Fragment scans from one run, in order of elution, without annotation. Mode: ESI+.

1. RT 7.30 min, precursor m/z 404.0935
60.9386 ... 12 / 124.1173 ... 11 / 129.0737 ... 10 / 147.1131 ... 11 / 177.0171 ... 12 / 194.0477 ... 32 / 196.0437 ... 12 / 198.0608 ... 14 / 236.0603 ... 24 / 237.0655 ... 11 / 271.0983 ... 30 / 272.1020 ... 13 / 273.1021 ... 30 / 274.0935 ... 11 / 290.1199 ... 13 / 292.1212 ... 14 / 307.0804 ... 16 / 308.0826 ... 13 / 309.0738 ... 13 / 324.1012 ... 35 / 326.0996 ... 13 / 330.1367 ... 12 / 331.1616 ... 13 / 332.1341 ... 12 / 360.0807 ... 24 / 360.1168 ... 12 / 362.0846 ... 15 / 366.1159 ... 50 / 367.1161 ... 19 / 368.1121 ... 80 / 369.1167 ... 26 / 370.1064 ... 32 / 401.2641 ... 86 / 402.0917 ... 29 / 402.2691 ... 63 / 404.0887 ... 100

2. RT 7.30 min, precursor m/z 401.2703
134.9756 ... 10 / 138.0734 ... 9 / 139.0261 ... 9 / 177.0012 ... 9 / 181.1229 ... 10 / 194.0498 ... 16 / 195.0597 ... 9 / 196.0532 ... 17 / 199.0695 ... 9 / 199.1438 ... 9 / 225.1454 ... 9 / 227.1472 ... 8 / 234.1548 ... 8 / 249.1611 ... 8 / 263.1595 ... 8 / 271.0995 ... 9 / 273.1066 ... 11 / 309.0818 ... 9 / 311.2928 ... 8 / 322.2603 ... 8 / 323.1610 ... 8 / 324.1065 ... 12 / 330.1365 ... 14 / 332.1327 ... 11 / 358.0461 ... 8 / 360.0668 ... 8 / 360.0907 ... 8 / 366.1134 ... 34 / 367.1133 ... 9 / 368.1104 ... 26 / 372.1516 ... 12 / 382.1636 ... 9 / 382.3426 ... 8 / 399.2139 ... 10 / 399.2831 ... 11 / 401.2665 ... 100

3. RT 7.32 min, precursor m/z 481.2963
53.9883 ... 7 / 135.0875 ... 9 / 142.0269 ... 7 / 144.0544 ... 6 / 145.9617 ... 6 / 170.9831 ... 7 / 179.0800 ... 8 / 179.9812 ... 6 / 197.1327 ... 6 / 199.1100 ... 6 / 203.1084 ... 7 / 225.1572 ... 6 / 227.0961 ... 6 / 232.1859 ... 7 / 233.1439 ... 6 / 248.2197 ... 7 / 279.1737 ... 6 / 282.1117 ... 7 / 283.1192 ... 6 / 285.0557 ... 6 / 330.8972 ... 6 / 337.2215 ... 7 / 355.2223 ... 24 / 356.2196 ... 12 / 365.2095 ... 8 / 420.2549 ... 7 / 427.2261 ... 6 / 435.2007 ... 6 / 435.2380 ... 9 / 444.3597 ... 6 / 461.9756 ... 6 / 463.3128 ... 10 / 465.2316 ... 9 / 465.3359 ... 7 / 467.2983 ... 6 / 481.2902 ... 100

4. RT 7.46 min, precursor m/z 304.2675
111.1145 ... 7 / 128.9633 ... 8 / 137.1307 ... 7 / 165.0261 ... 9 / 166.1217 ... 19 / 167.1276 ... 8 / 170.0638 ... 7 / 173.1290 ... 7 / 175.1060 ... 7 / 180.1018 ... 6 / 187.1116 ... 6 / 207.1529 ... 7 / 232.1016 ... 6 / 235.1353 ... 8 / 241.0810 ... 9 / 245.8904 ... 7 / 249.0487 ... 6 / 253.0463 ... 7 / 256.0367 ... 8 / 259.0223 ... 10 / 262.1443 ... 6 / 263.1698 ... 9 / 265.0940 ... 8 / 271.7704 ... 8 / 281.1828 ... 6 / 284.1770 ... 10 / 285.2312 ... 8 / 291.0507 ... 6 / 302.1060 ... 5 / 302.1462 ... 6 / 304.2639 ... 100

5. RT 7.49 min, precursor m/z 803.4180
129.0785 ... 4 / 152.0705 ... 4 / 177.1207 ... 4 / 189.0872 ... 4 / 245.1232 ... 4 / 319.1358 ... 4 / 362.1973 ... 5 / 376.2524 ... 5 / 402.2360 ... 4 / 458.1994 ... 5 / 467.3090 ... 4 / 479.2856 ... 4 / 527.3450 ... 4 / 542.2767 ... 4 / 543.3041 ... 4 / 566.2696 ... 4 / 631.3507 ... 5 / 661.4160 ... 5 / 681.3677 ... 8 / 683.3854 ... 5 / 687.4266 ... 8 / 699.3993 ... 5 / 705.4238 ... 13 / 712.6573 ... 4 / 723.3925 ... 6 / 741.4097 ... 18 / 741.4966 ... 4 / 741.8631 ... 4 / 742.4139 ... 7 / 743.4116 ... 7 / 745.4118 ... 4 / 771.5836 ... 4 / 785.3923 ... 12 / 787.4050 ... 4 / 801.5478 ... 5 / 803.4128 ... 100

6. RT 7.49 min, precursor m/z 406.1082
122.1040 ... 4 / 123.1153 ... 4 / 136.9932 ... 4 / 141.0471 ... 5 / 153.0684 ... 4 / 161.1030 ... 4 / 174.9190 ... 7 / 211.1440 ... 6 / 212.0905 ... 4 / 225.1189 ... 5 / 237.1548 ... 5 / 238.0596 ... 5 / 238.1762 ... 7 / 248.1700 ... 4 / 252.1606 ... 6 / 268.1674 ... 4 / 289.2474 ... 4 / 290.1516 ... 6 / 297.2581 ... 5 / 326.2458 ... 5 / 336.3932 ... 5 / 361.2928 ... 6 / 367.1331 ... 5 / 368.1257 ... 10 / 370.1254 ... 14 / 370.2775 ... 5 / 371.1311 ... 10 / 382.2577 ... 5 / 390.3334 ... 5 / 391.3029 ... 10 / 403.2165 ... 5 / 403.2816 ... 23 / 404.1098 ... 29 / 404.2366 ... 6 / 404.2842 ... 19 / 406.1045 ... 100

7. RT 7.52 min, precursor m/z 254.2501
93.0736 ... 6 / 131.0731 ... 4 / 133.1015 ... 5 / 163.9082 ... 5 / 167.0822 ... 4 / 193.1996 ... 5 / 205.1071 ... 6 / 210.1186 ... 6 / 223.1169 ... 4 / 232.9326 ... 6 / 235.1548 ... 6 / 236.1719 ... 6 / 254.2474 ... 100

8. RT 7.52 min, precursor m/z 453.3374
108.0918 ... 11 / 131.0891 ... 11 / 138.0524 ... 9 / 140.0751 ... 8 / 145.1001 ... 8 / 157.1047 ... 10 / 159.0812 ... 8 / 190.8752 ... 8 / 193.0988 ... 11 / 211.9077 ... 10 / 221.0827 ... 10 / 233.0267 ... 9 / 235.1700 ... 11 / 254.1707 ... 10 / 268.2030 ... 9 / 273.1395 ... 9 / 305.2457 ... 8 / 317.2083 ... 10 / 321.2255 ... 11 / 330.2174 ... 9 / 338.1945 ... 11 / 357.2117 ... 8 / 368.2048 ... 8 / 383.2858 ... 11 / 394.2188 ... 8 / 409.2093 ... 9 / 413.2738 ... 9 / 437.3249 ... 9 / 439.2786 ... 12 / 439.3370 ... 21 / 450.3006 ... 16 / 450.3358 ... 10 / 451.2080 ... 14 / 451.2446 ... 8 / 451.3130 ... 9 / 453.3332 ... 100

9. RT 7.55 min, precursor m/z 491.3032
88.9284 ... 11 / 109.1037 ... 11 / 143.1033 ... 8 / 147.1301 ... 8 / 157.0972 ... 8 / 159.0912 ... 8 / 174.0279 ... 8 / 176.0292 ... 8 / 194.0469 ... 9 / 197.1302 ... 9 / 199.1131 ... 9 / 213.1406 ... 10 / 242.2777 ... 9 / 244.9486 ... 9 / 260.2129 ... 11 / 269.1848 ... 8 / 284.1631 ... 9 / 311.2369 ... 8 / 327.2195 ... 8 / 330.2428 ... 8 / 347.2747 ... 9 / 367.3806 ... 8 / 401.1828 ... 8 / 413.2686 ... 16 / 417.2626 ... 8 / 436.3170 ... 15 / 453.3337 ... 13 / 454.3194 ... 8 / 460.3097 ... 8 / 473.3141 ... 9 / 474.3667 ... 8 / 488.1959 ... 9 / 489.1874 ... 13 / 489.2759 ... 17 / 489.3383 ... 8 / 491.2964 ... 100

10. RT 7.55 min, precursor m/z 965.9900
149.1304 ... 8 / 157.0222 ... 8 / 198.0392 ... 8 / 227.1804 ... 9 / 251.1755 ... 9 / 288.9427 ... 8 / 290.0260 ... 8 / 299.1648 ... 8 / 317.1162 ... 8 / 334.9092 ... 8 / 382.2379 ... 8 / 447.1245 ... 8 / 449.0026 ... 9 / 458.1606 ... 8 / 458.9532 ... 8 / 464.2257 ... 8 / 482.9950 ... 8 / 517.3082 ... 11 / 525.0623 ... 8 / 528.0164 ... 9 / 576.8391 ... 11 / 591.0854 ... 46 / 592.0889 ... 23 / 593.0825 ... 100 / 594.0873 ... 33 / 595.0803 ... 31 / 595.1955 ... 8 / 596.0840 ... 8 / 694.0868 ... 9 / 903.5240 ... 9 / 945.9703 ... 29 / 946.9827 ... 8 / 947.9798 ... 26 / 948.9821 ... 16 / 949.9641 ... 17 / 964.4869 ... 8

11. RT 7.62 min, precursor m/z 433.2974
97.0877 ... 72 / 105.0660 ... 59 / 126.0690 ... 53 / 144.1059 ... 53 / 149.0185 ... 56 / 149.1352 ... 54 / 156.0787 ... 58 / 157.1066 ... 62 / 159.9505 ... 78 / 163.1625 ... 54 / 169.0813 ... 51 / 191.0868 ... 59 / 211.1436 ... 52 / 213.1752 ... 54 / 215.1728 ... 61 / 217.1944 ... 57 / 233.1420 ... 56 / 237.2126 ... 56 / 282.1539 ... 53 / 285.1785 ... 57 / 332.1798 ... 56 / 350.1875 ... 54 / 351.2794 ... 61 / 353.1876 ... 54 / 353.2475 ... 57 / 366.9875 ... 54 / 392.3599 ... 64 / 395.8795 ... 59 / 399.3278 ... 51 / 413.1388 ... 56 / 413.3370 ... 53 / 415.2790 ... 70 / 416.3283 ... 58 / 430.2852 ... 77 / 431.2374 ... 89 / 431.2786 ... 100

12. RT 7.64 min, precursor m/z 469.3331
123.0314 ... 5 / 135.0138 ... 7 / 141.0707 ... 6 / 163.1475 ... 4 / 179.1043 ... 5 / 200.9480 ... 5 / 207.1641 ... 5 / 221.1301 ... 5 / 235.1732 ... 4 / 251.1407 ... 5 / 267.1874 ... 4 / 305.2544 ... 5 / 314.1857 ... 5 / 338.1947 ... 5 / 342.2134 ... 5 / 377.2207 ... 4 / 388.2603 ... 5 / 399.1808 ... 5 / 405.3240 ... 4 / 406.3126 ... 4 / 425.9570 ... 5 / 427.3174 ... 6 / 431.2512 ... 5 / 449.3026 ... 7 / 451.2615 ... 5 / 453.3565 ... 5 / 454.3246 ... 5 / 455.3605 ... 5 / 466.2936 ... 5 / 466.3411 ... 5 / 466.5358 ... 15 / 467.3128 ... 14 / 467.3584 ... 5 / 467.5356 ... 16 / 467.7982 ... 5 / 469.3289 ... 100

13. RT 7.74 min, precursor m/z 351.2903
105.0680 ... 5 / 109.1015 ... 4 / 121.1164 ... 5 / 133.1014 ... 5 / 147.0721 ... 4 / 161.0976 ... 3 / 163.0380 ... 4 / 165.1663 ... 5 / 167.0847 ... 4 / 176.0733 ... 3 / 182.9080 ... 5 / 189.1648 ... 5 / 191.1748 ... 4 / 209.1303 ... 5 / 220.2549 ... 5 / 237.8535 ... 4 / 261.1524 ... 4 / 269.1551 ... 5 / 271.1010 ... 9 / 281.9066 ... 4 / 288.1008 ... 4 / 291.2368 ... 5 / 293.2811 ... 5 / 295.2027 ... 3 / 304.6756 ... 5 / 311.1840 ... 6 / 313.2936 ... 5 / 318.1656 ... 5 / 319.1779 ... 5 / 332.2778 ... 5 / 336.2496 ... 5 / 347.2669 ... 4 / 349.1859 ... 21 / 349.2349 ... 4 / 349.3138 ... 6 / 351.2854 ... 100

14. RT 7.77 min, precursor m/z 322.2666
125.1302 ... 30 / 149.1376 ... 41 / 151.8960 ... 44 / 152.0923 ... 62 / 153.0705 ... 38 / 160.1343 ... 35 / 169.0658 ... 47 / 173.0631 ... 45 / 199.9983 ... 36 / 243.0337 ... 43 / 282.1638 ... 34 / 284.2165 ... 38 / 285.9298 ... 56 / 297.1820 ... 32 / 308.1831 ... 53 / 322.2660 ... 100

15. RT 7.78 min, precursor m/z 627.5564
211.1117 ... 6 / 222.1992 ... 7 / 226.9732 ... 5 / 255.1008 ... 5 / 282.3310 ... 5 / 295.2334 ... 5 / 303.1250 ... 5 / 312.2659 ... 6 / 313.2090 ... 5 / 323.2111 ... 7 / 325.2109 ... 7 / 325.2708 ... 100 / 326.2733 ... 28 / 328.1881 ... 5 / 328.2785 ... 5 / 347.2409 ... 6 / 352.8996 ... 5 / 355.1385 ... 5 / 401.2062 ... 6 / 405.1857 ... 7 / 418.0591 ... 7 / 424.8933 ... 8 / 432.8006 ... 6 / 452.2041 ... 5 / 480.8061 ... 5 / 494.2498 ... 5 / 541.3632 ... 6 / 565.3408 ... 6 / 569.2222 ... 5 / 575.3293 ... 6 / 586.2770 ... 5 / 597.1917 ... 6 / 597.3375 ... 7 / 624.3787 ... 8 / 625.1750 ... 5 / 625.3869 ... 19

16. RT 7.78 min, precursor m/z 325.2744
95.0845 ... 2 / 105.9448 ... 2 / 111.1163 ... 2 / 123.1129 ... 2 / 129.9909 ... 2 / 137.0931 ... 2 / 145.0232 ... 2 / 149.0962 ... 2 / 151.0291 ... 2 / 198.9641 ... 2 / 203.1878 ... 2 / 238.8641 ... 2 / 261.3195 ... 3 / 263.1756 ... 2 / 265.0835 ... 2 / 266.9691 ... 2 / 269.2316 ... 2 / 270.1647 ... 2 / 270.3021 ... 3 / 282.8528 ... 2 / 284.2954 ... 7 / 285.2785 ... 2 / 286.2827 ... 3 / 286.3094 ... 3 / 287.1558 ... 3 / 291.1789 ... 3 / 295.1890 ... 2 / 297.9134 ... 2 / 303.2393 ... 2 / 305.1447 ... 2 / 305.2419 ... 2 / 305.6696 ... 2 / 309.2738 ... 2 / 310.2930 ... 2 / 323.2682 ... 2 / 325.2714 ... 100

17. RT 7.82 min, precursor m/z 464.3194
97.1014 ... 17 / 143.0889 ... 17 / 145.1015 ... 22 / 146.0724 ... 16 / 151.0488 ... 22 / 155.0687 ... 15 / 158.9657 ... 15 / 171.1186 ... 20 / 179.1015 ... 16 / 181.1203 ... 15 / 196.1062 ... 18 / 203.8778 ... 17 / 212.0467 ... 17 / 222.1193 ... 20 / 246.1458 ... 17 / 258.8969 ... 21 / 317.2578 ... 16 / 336.2031 ... 15 / 345.2011 ... 15 / 348.9154 ... 15 / 397.2784 ... 16 / 402.2434 ... 17 / 405.2901 ... 17 / 406.3724 ... 17 / 408.7827 ... 16 / 418.3158 ... 32 / 421.2190 ... 23 / 421.7658 ... 15 / 432.2505 ... 16 / 446.3046 ... 100 / 447.3068 ... 87 / 448.3090 ... 40 / 450.1377 ... 15 / 455.8125 ... 16 / 462.2241 ... 18 / 462.3328 ... 15

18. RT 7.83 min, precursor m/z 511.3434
113.0967 ... 5 / 121.1017 ... 7 / 141.0941 ... 5 / 161.1254 ... 6 / 163.1499 ... 8 / 169.1046 ... 6 / 170.9987 ... 6 / 211.1493 ... 6 / 234.1806 ... 5 / 263.1820 ... 7 / 268.0821 ... 7 / 288.1987 ... 6 / 310.2334 ... 6 / 356.9218 ... 6 / 362.7231 ... 5 / 370.1925 ... 5 / 449.2973 ... 9 / 451.3173 ... 100 / 452.3198 ... 38 / 467.3112 ... 9 / 467.8146 ... 7 / 468.3243 ... 7 / 468.3872 ... 6 / 469.3315 ... 9 / 471.2619 ... 7 / 480.8061 ... 5 / 481.3481 ... 7 / 493.3919 ... 6 / 494.3618 ... 9 / 495.3740 ... 5 / 506.2881 ... 8 / 508.3224 ... 10 / 508.4484 ... 6 / 508.5860 ... 6 / 509.3248 ... 32 / 511.3380 ... 64

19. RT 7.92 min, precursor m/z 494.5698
107.0866 ... 9 / 111.1132 ... 7 / 131.0799 ... 9 / 137.0955 ... 7 / 142.8748 ... 8 / 145.1026 ... 10 / 175.1083 ... 8 / 187.1112 ... 8 / 191.1171 ... 11 / 221.1062 ... 10 / 240.0435 ... 9 / 242.2869 ... 8 / 243.2759 ... 7 / 272.1734 ... 8 / 288.9188 ... 14 / 323.1003 ... 10 / 331.2630 ... 8 / 339.9897 ... 8 / 369.2198 ... 7 / 385.2317 ... 7 / 403.2616 ... 11 / 412.2416 ... 7 / 415.3745 ... 8 / 431.2747 ... 9 / 451.2359 ... 9 / 453.3259 ... 12 / 454.7891 ... 7 / 455.3486 ... 93 / 456.3521 ... 52 / 461.3404 ... 9 / 480.3484 ... 8 / 489.3344 ... 9 / 491.2950 ... 16 / 492.3064 ... 8 / 492.3673 ... 10 / 494.5638 ... 100

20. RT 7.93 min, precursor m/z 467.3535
129.0197 ... 33 / 133.0929 ... 30 / 133.1149 ... 30 / 135.1185 ... 33 / 149.0904 ... 28 / 176.1449 ... 32 / 177.9162 ... 36 / 181.0273 ... 28 / 186.1149 ... 30 / 219.2218 ... 28 / 239.1547 ... 35 / 239.2009 ... 28 / 246.2352 ... 29 / 263.2507 ... 28 / 281.2884 ... 37 / 289.2766 ... 49 / 302.2614 ... 31 / 304.8652 ... 31 / 309.2939 ... 29 / 315.3087 ... 34 / 333.8081 ... 30 / 343.2947 ... 100 / 344.2985 ... 31 / 355.2625 ... 35 / 361.3102 ... 33 / 385.3165 ... 33 / 385.7971 ... 31 / 390.3899 ... 33 / 411.4133 ... 28 / 416.8629 ... 28 / 429.4234 ... 36 / 448.4047 ... 35 / 452.4468 ... 28 / 464.4151 ... 29 / 465.3909 ... 37 / 465.4336 ... 72

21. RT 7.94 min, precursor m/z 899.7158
186.7888 ... 8 / 205.2045 ... 9 / 227.0047 ... 8 / 261.2012 ... 10 / 288.9858 ... 12 / 313.2754 ... 8 / 393.3186 ... 8 / 414.3597 ... 9 / 414.3922 ... 8 / 440.3854 ... 7 / 452.4185 ... 9 / 453.3984 ... 10 / 453.4419 ... 7 / 455.4440 ... 100 / 455.4997 ... 9 / 456.4520 ... 38 / 457.2609 ... 10 / 467.4473 ... 94 / 468.4484 ... 40 / 469.3896 ... 51 / 469.4568 ... 13 / 469.5121 ... 7 / 470.3941 ... 14 / 470.4637 ... 9 / 472.3934 ... 12 / 473.4173 ... 8 / 475.4555 ... 8 / 483.4299 ... 8 / 494.3501 ... 8 / 532.3939 ... 10 / 575.4608 ... 9 / 597.4203 ... 8 / 600.5569 ... 7 / 652.5847 ... 8 / 852.8187 ... 9 / 897.7166 ... 8

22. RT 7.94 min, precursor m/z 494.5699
116.8742 ... 14 / 117.0938 ... 13 / 158.9993 ... 15 / 167.1792 ... 17 / 193.0275 ... 15 / 230.2007 ... 20 / 231.1477 ... 13 / 252.8428 ... 15 / 262.2411 ... 14 / 283.2342 ... 16 / 294.9951 ... 13 / 314.3294 ... 13 / 320.3487 ... 13 / 342.3406 ... 14 / 345.1483 ... 16 / 369.3219 ... 13 / 399.2886 ... 13 / 399.4119 ... 16 / 432.4287 ... 16 / 450.3468 ... 12 / 450.4059 ... 15 / 451.4138 ... 16 / 452.3812 ... 14 / 452.4100 ... 30 / 455.4439 ... 100 / 455.5136 ... 16 / 456.4497 ... 38 / 457.4652 ... 12 / 461.4406 ... 17 / 469.2707 ... 13 / 469.4388 ... 14 / 471.4156 ... 13 / 476.4453 ... 14 / 479.4472 ... 13 / 491.4397 ... 19 / 492.4573 ... 12

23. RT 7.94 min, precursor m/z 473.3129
113.0212 ... 4 / 147.0139 ... 5 / 147.1539 ... 5 / 151.1101 ... 5 / 175.1796 ... 5 / 191.0364 ... 4 / 206.2463 ... 7 / 209.2580 ... 5 / 217.2316 ... 5 / 229.1642 ... 5 / 271.0273 ... 4 / 282.3039 ... 5 / 295.2527 ... 6 / 299.3253 ... 6 / 315.2985 ... 10 / 329.3160 ... 12 / 335.1802 ... 4 / 344.2983 ... 5 / 350.8280 ... 6 / 351.3090 ... 4 / 375.3467 ... 9 / 376.3322 ... 9 / 412.3699 ... 100 / 413.2910 ... 6 / 413.3726 ... 21 / 414.3779 ... 12 / 419.3776 ... 5 / 419.9198 ... 6 / 429.4360 ... 5 / 430.2878 ... 6 / 435.0646 ... 5 / 440.4314 ... 6 / 453.4646 ... 5 / 457.4181 ... 8 / 470.3965 ... 6 / 471.3844 ... 6

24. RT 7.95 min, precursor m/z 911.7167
150.0942 ... 5 / 158.9917 ... 4 / 173.1286 ... 5 / 226.9960 ... 4 / 239.8785 ... 5 / 243.9952 ... 4 / 287.2673 ... 5 / 288.9799 ... 4 / 293.0604 ... 5 / 295.1866 ... 5 / 370.3591 ... 5 / 403.0192 ... 4 / 422.4102 ... 4 / 423.4052 ... 7 / 429.1451 ... 4 / 438.9626 ... 4 / 452.2280 ... 4 / 455.4642 ... 4 / 456.4594 ... 5 / 463.4214 ... 4 / 465.4344 ... 6 / 466.4097 ... 4 / 467.3954 ... 4 / 467.4479 ... 100 / 468.4476 ... 33 / 469.3901 ... 36 / 469.4544 ... 7 / 470.3939 ... 12 / 471.3966 ... 6 / 472.4019 ... 12 / 481.3940 ... 6 / 495.5189 ... 4 / 496.4318 ... 4 / 583.9990 ... 4 / 601.4448 ... 4 / 778.7213 ... 6

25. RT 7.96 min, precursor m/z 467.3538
129.1489 ... 31 / 135.0570 ... 26 / 167.2173 ... 34 / 174.1699 ... 27 / 187.0871 ... 32 / 198.1707 ... 26 / 212.0641 ... 30 / 246.2907 ... 26 / 263.0355 ... 24 / 271.3171 ... 24 / 272.2757 ... 41 / 298.3180 ... 28 / 304.3604 ... 24 / 314.2551 ... 24 / 324.3153 ... 27 / 343.3665 ... 55 / 343.3954 ... 38 / 344.3680 ... 23 / 346.7506 ... 24 / 365.4255 ... 30 / 382.0846 ... 25 / 384.3677 ... 35 / 390.4596 ... 100 / 412.4564 ... 56 / 427.2759 ... 29 / 429.5172 ... 16 / 430.9823 ... 33 / 433.4856 ... 31 / 440.4791 ... 29 / 446.4934 ... 28 / 450.2736 ... 24 / 450.5101 ... 52 / 451.5203 ... 24 / 464.4937 ... 45 / 465.4164 ... 34 / 465.4965 ... 35

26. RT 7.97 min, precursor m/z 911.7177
227.0458 ... 9 / 249.2700 ... 10 / 303.0701 ... 9 / 332.3680 ... 10 / 343.3679 ... 11 / 367.2844 ... 9 / 391.3837 ... 11 / 402.4020 ... 9 / 404.4126 ... 10 / 423.4872 ... 9 / 431.0898 ... 9 / 437.9432 ... 10 / 441.4571 ... 9 / 462.5655 ... 11 / 464.4723 ... 9 / 464.5323 ... 12 / 465.5244 ... 9 / 466.4818 ... 9 / 466.5187 ... 9 / 466.7295 ... 9 / 467.5467 ... 97 / 468.0348 ... 11 / 468.5517 ... 44 / 469.4894 ... 78 / 470.4966 ... 23 / 472.4988 ... 100 / 473.5095 ... 21 / 493.0312 ... 12 / 499.1040 ... 9 / 527.9839 ... 11 / 569.9769 ... 10 / 579.5865 ... 9 / 603.4290 ... 11 / 607.1650 ... 10 / 611.5965 ... 9 / 718.8000 ... 11

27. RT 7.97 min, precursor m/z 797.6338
135.0616 ... 6 / 149.1596 ... 6 / 159.1812 ... 7 / 174.1016 ... 6 / 184.1613 ... 6 / 189.2054 ... 6 / 193.2400 ... 7 / 245.2673 ... 6 / 310.2880 ... 6 / 353.3226 ... 6 / 353.4118 ... 17 / 367.3302 ... 6 / 369.3929 ... 9 / 375.4149 ... 6 / 405.3137 ... 7 / 447.5244 ... 6 / 451.5161 ... 7 / 463.5163 ... 6 / 464.4594 ... 8 / 466.0091 ... 8 / 467.5479 ... 100 / 468.5452 ... 15 / 469.4899 ... 42 / 470.4955 ... 8 / 470.8765 ... 7 / 472.5161 ... 9 / 473.4237 ... 6 / 473.5042 ... 10 / 481.1936 ... 6 / 481.5014 ... 13 / 482.4995 ... 11 / 485.5561 ... 7 / 507.5428 ... 9 / 509.4546 ... 6 / 626.6157 ... 6 / 681.4822 ... 6

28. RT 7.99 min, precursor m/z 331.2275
101.0435 ... 69 / 133.1582 ... 94 / 135.1799 ... 82 / 149.1963 ... 58 / 158.1762 ... 74 / 165.1344 ... 63 / 251.2414 ... 68 / 266.2477 ... 55 / 275.2894 ... 94 / 279.2808 ... 83 / 290.2545 ... 77 / 295.2499 ... 77 / 299.8054 ... 100 / 329.3812 ... 49

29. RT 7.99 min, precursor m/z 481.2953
159.1514 ... 30 / 165.1626 ... 19 / 182.0423 ... 25 / 199.2147 ... 32 / 202.2600 ... 21 / 207.2034 ... 20 / 215.0106 ... 26 / 219.2688 ... 20 / 229.1350 ... 20 / 233.1593 ... 23 / 236.2663 ... 20 / 241.1955 ... 19 / 247.2980 ... 29 / 261.3249 ... 24 / 272.2828 ... 26 / 283.2782 ... 27 / 297.2127 ... 23 / 317.3539 ... 23 / 343.3686 ... 25 / 354.4122 ... 22 / 355.3767 ... 100 / 356.3758 ... 58 / 363.3291 ... 20 / 371.4121 ... 22 / 390.4642 ... 22 / 413.4529 ... 23 / 435.4943 ... 20 / 436.5042 ... 19 / 439.4572 ... 26 / 439.4864 ... 28 / 440.4674 ... 26 / 441.4919 ... 21 / 466.5687 ... 24 / 478.5221 ... 21 / 478.7137 ... 20 / 479.5468 ... 86

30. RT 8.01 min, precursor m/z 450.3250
73.9373 ... 8 / 95.1067 ... 12 / 107.1101 ... 16 / 109.1237 ... 9 / 123.1403 ... 7 / 149.1670 ... 13 / 151.1829 ... 13 / 159.0875 ... 7 / 163.1855 ... 7 / 164.1369 ... 8 / 165.2018 ... 7 / 169.0917 ... 8 / 177.1319 ... 8 / 189.2013 ... 11 / 210.1565 ... 15 / 211.1917 ... 7 / 219.2559 ... 10 / 247.2933 ... 15 / 248.2950 ... 7 / 257.2834 ... 9 / 275.2954 ... 11 / 304.2928 ... 14 / 305.3249 ... 8 / 315.3649 ... 7 / 322.3228 ... 8 / 383.3436 ... 7 / 390.3838 ... 100 / 391.3872 ... 40 / 393.2831 ... 8 / 402.2257 ... 7 / 415.4513 ... 8 / 425.3005 ... 8 / 430.3674 ... 7 / 431.4911 ... 8 / 447.3801 ... 8 / 448.5160 ... 7

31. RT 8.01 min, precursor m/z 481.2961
151.1032 ... 27 / 163.1441 ... 37 / 173.1159 ... 32 / 180.2121 ... 29 / 189.0864 ... 29 / 197.0829 ... 26 / 198.0171 ... 32 / 201.2420 ... 26 / 209.0888 ... 29 / 217.2029 ... 29 / 234.2355 ... 25 / 236.0086 ... 27 / 285.2816 ... 34 / 287.2681 ... 28 / 289.2751 ... 24 / 305.1406 ... 29 / 325.3231 ... 30 / 334.3874 ... 28 / 346.9521 ... 24 / 353.3419 ... 25 / 355.2989 ... 79 / 356.3027 ... 32 / 371.2070 ... 28 / 387.4299 ... 27 / 403.9397 ... 25 / 407.4067 ... 24 / 417.3314 ... 31 / 420.4145 ... 30 / 437.4043 ... 39 / 442.3600 ... 26 / 442.9001 ... 39 / 461.4120 ... 26 / 462.4471 ... 28 / 467.5493 ... 28 / 478.4425 ... 28 / 479.4507 ... 100

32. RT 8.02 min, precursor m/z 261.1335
95.1089 ... 46 / 98.0540 ... 40 / 107.1199 ... 39 / 119.1118 ... 27 / 147.1483 ... 28 / 149.1283 ... 35 / 185.1746 ... 28 / 189.2085 ... 61 / 213.0379 ... 28 / 216.1688 ... 37 / 217.2058 ... 36 / 227.2019 ... 44 / 235.2196 ... 100 / 235.2475 ... 31 / 236.2216 ... 50 / 259.1351 ... 32 / 259.1701 ... 27

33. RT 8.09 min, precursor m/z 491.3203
195.1128 ... 46 / 197.0967 ... 49 / 212.0961 ... 44 / 221.2307 ... 49 / 238.1669 ... 44 / 243.2233 ... 58 / 288.8920 ... 42 / 318.2369 ... 42 / 331.2669 ... 100 / 335.2590 ... 44 / 337.2037 ... 46 / 350.2400 ... 41 / 357.9079 ... 39 / 360.3401 ... 48 / 361.2812 ... 50 / 388.2949 ... 38 / 397.2271 ... 48 / 397.8222 ... 46 / 410.2405 ... 59 / 433.1572 ... 47 / 435.2096 ... 43 / 438.3367 ... 42 / 449.3016 ... 43 / 453.3013 ... 69 / 457.3263 ... 48 / 465.3525 ... 51 / 470.3708 ... 42 / 477.1922 ... 46 / 489.2631 ... 39 / 489.3575 ... 36

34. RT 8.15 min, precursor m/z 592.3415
129.0719 ... 4 / 153.0514 ... 3 / 162.9014 ... 3 / 165.9184 ... 3 / 170.0951 ... 3 / 191.0572 ... 3 / 199.0715 ... 3 / 201.0952 ... 3 / 233.0895 ... 6 / 242.1607 ... 3 / 252.1149 ... 3 / 275.1895 ... 3 / 286.2136 ... 4 / 327.1759 ... 5 / 332.2254 ... 4 / 346.1862 ... 4 / 360.2541 ... 9 / 361.2583 ... 5 / 382.2355 ... 22 / 383.2438 ... 5 / 384.2421 ... 7 / 393.2357 ... 4 / 398.9431 ... 4 / 430.9125 ... 3 / 456.3662 ... 4 / 460.0420 ... 3 / 507.8941 ... 3 / 508.2379 ... 3 / 509.2649 ... 4 / 524.2842 ... 4 / 540.8653 ... 3 / 589.3602 ... 8 / 589.4249 ... 3 / 589.8546 ... 4 / 590.3629 ... 10 / 592.3385 ... 100

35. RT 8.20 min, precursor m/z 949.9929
93.0698 ... 5 / 226.9524 ... 11 / 231.0807 ... 5 / 256.8870 ... 6 / 260.1310 ... 6 / 273.1361 ... 5 / 303.1945 ... 6 / 340.9995 ... 6 / 359.9735 ... 5 / 454.9602 ... 14 / 455.9511 ... 7 / 456.9596 ... 21 / 457.9750 ... 9 / 458.9463 ... 11 / 511.0132 ... 8 / 512.0616 ... 8 / 513.0278 ... 7 / 514.0480 ... 10 / 521.2709 ... 6 / 539.0345 ... 8 / 550.0977 ... 5 / 568.1170 ... 10 / 593.1002 ... 51 / 594.1029 ... 16 / 595.0994 ... 100 / 596.0968 ... 35 / 597.1001 ... 50 / 598.0929 ... 5 / 604.2978 ... 9 / 623.0975 ... 7 / 685.5003 ... 5 / 685.9276 ... 6 / 768.1595 ... 6 / 945.9861 ... 9 / 947.9946 ... 16 / 949.9875 ... 18

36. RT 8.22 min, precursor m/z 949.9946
246.1924 ... 4 / 278.8859 ... 5 / 361.9181 ... 4 / 371.9265 ... 4 / 377.0310 ... 4 / 454.9610 ... 9 / 456.9580 ... 30 / 457.9688 ... 6 / 458.9549 ... 12 / 459.9519 ... 5 / 499.0188 ... 4 / 512.0715 ... 4 / 513.0219 ... 4 / 514.0469 ... 5 / 515.0095 ... 4 / 589.3995 ... 4 / 590.3947 ... 4 / 593.1002 ... 49 / 594.1016 ... 25 / 595.0964 ... 100 / 596.1025 ... 22 / 597.0961 ... 47 / 598.1013 ... 12 / 599.1096 ... 5 / 620.1122 ... 5 / 621.1215 ... 3 / 622.1096 ... 8 / 623.1208 ... 6 / 624.1058 ... 5 / 868.0526 ... 3 / 870.0430 ... 5 / 945.9815 ... 3 / 946.9883 ... 7 / 947.5834 ... 4 / 947.9874 ... 29 / 949.9849 ... 49

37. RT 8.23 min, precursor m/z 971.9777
109.0641 ... 8 / 121.0683 ... 8 / 203.0434 ... 8 / 226.9524 ... 9 / 314.2771 ... 9 / 362.9203 ... 8 / 430.9125 ... 8 / 546.0372 ... 17 / 589.0976 ... 11 / 589.4016 ... 10 / 591.1094 ... 16 / 615.0863 ... 18 / 616.0868 ... 12 / 617.0771 ... 86 / 618.0784 ... 14 / 619.0769 ... 40 / 620.0826 ... 10 / 634.0826 ... 9 / 639.3143 ... 8 / 642.0920 ... 11 / 644.0854 ... 25 / 645.0950 ... 22 / 646.0878 ... 27 / 647.0946 ... 10 / 648.0941 ... 8 / 649.0901 ... 10 / 650.1030 ... 11 / 675.0850 ... 9 / 676.1047 ... 10 / 767.1323 ... 8 / 817.0583 ... 9 / 835.9124 ... 9 / 890.0718 ... 10 / 967.9724 ... 12 / 969.9618 ... 52 / 971.9664 ... 100

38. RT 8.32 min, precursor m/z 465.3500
95.0848 ... 6 / 151.0785 ... 8 / 192.1449 ... 6 / 218.1908 ... 64 / 219.1955 ... 23 / 227.1088 ... 7 / 230.1519 ... 16 / 231.1616 ... 6 / 241.1552 ... 6 / 248.1647 ... 7 / 271.1842 ... 9 / 309.1949 ... 10 / 315.3086 ... 6 / 318.2567 ... 11 / 323.2213 ... 6 / 325.2968 ... 6 / 326.8423 ... 7 / 327.1769 ... 7 / 331.2276 ... 6 / 383.2000 ... 6 / 387.2787 ... 7 / 399.2720 ... 14 / 413.3057 ... 6 / 414.3622 ... 6 / 415.3267 ... 6 / 418.0399 ... 6 / 420.3240 ... 19 / 421.3095 ... 6 / 423.3168 ... 6 / 447.3327 ... 29 / 448.3411 ... 8 / 462.3652 ... 6 / 463.1894 ... 6 / 463.2861 ... 16 / 463.7742 ... 12 / 465.3465 ... 100

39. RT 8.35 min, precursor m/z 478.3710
159.0864 ... 1 / 199.0965 ... 1 / 213.1321 ... 1 / 402.2784 ... 2 / 404.3297 ... 2 / 415.3022 ... 1 / 417.3112 ... 1 / 418.3019 ... 1 / 432.3271 ... 36 / 432.4219 ... 1 / 432.8761 ... 1 / 433.3297 ... 20 / 434.3302 ... 2 / 435.3350 ... 1 / 437.3077 ... 1 / 439.3144 ... 1 / 441.3751 ... 1 / 454.7560 ... 1 / 474.3109 ... 1 / 475.3362 ... 2 / 476.3128 ... 1 / 476.3446 ... 1 / 476.3605 ... 1 / 478.3683 ... 100

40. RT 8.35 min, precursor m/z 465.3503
109.1080 ... 7 / 133.0856 ... 8 / 133.1017 ... 8 / 141.0732 ... 8 / 157.0850 ... 7 / 162.1351 ... 8 / 177.9320 ... 9 / 218.1911 ... 84 / 219.1960 ... 13 / 220.2022 ... 8 / 223.1380 ... 8 / 230.1495 ... 25 / 231.1611 ... 12 / 234.1797 ... 9 / 248.1620 ... 9 / 271.1769 ... 8 / 282.1855 ... 17 / 295.8738 ... 9 / 296.2098 ... 9 / 307.2239 ... 9 / 309.1984 ... 17 / 323.2011 ... 9 / 404.2299 ... 7 / 420.3332 ... 12 / 421.3343 ... 16 / 427.2971 ... 7 / 431.2879 ... 9 / 445.3219 ... 8 / 447.3354 ... 43 / 455.1889 ... 10 / 456.2849 ... 10 / 463.2764 ... 17 / 463.3129 ... 18 / 463.5132 ... 8 / 463.7761 ... 8 / 465.3452 ... 100

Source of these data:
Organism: Cyanobacteria
Acquired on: maXis
Preparation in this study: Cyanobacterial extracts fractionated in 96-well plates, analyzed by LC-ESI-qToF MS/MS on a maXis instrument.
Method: LC-ESI-qToF MS/MS, maXis
Title: Cyanobacteria
Repository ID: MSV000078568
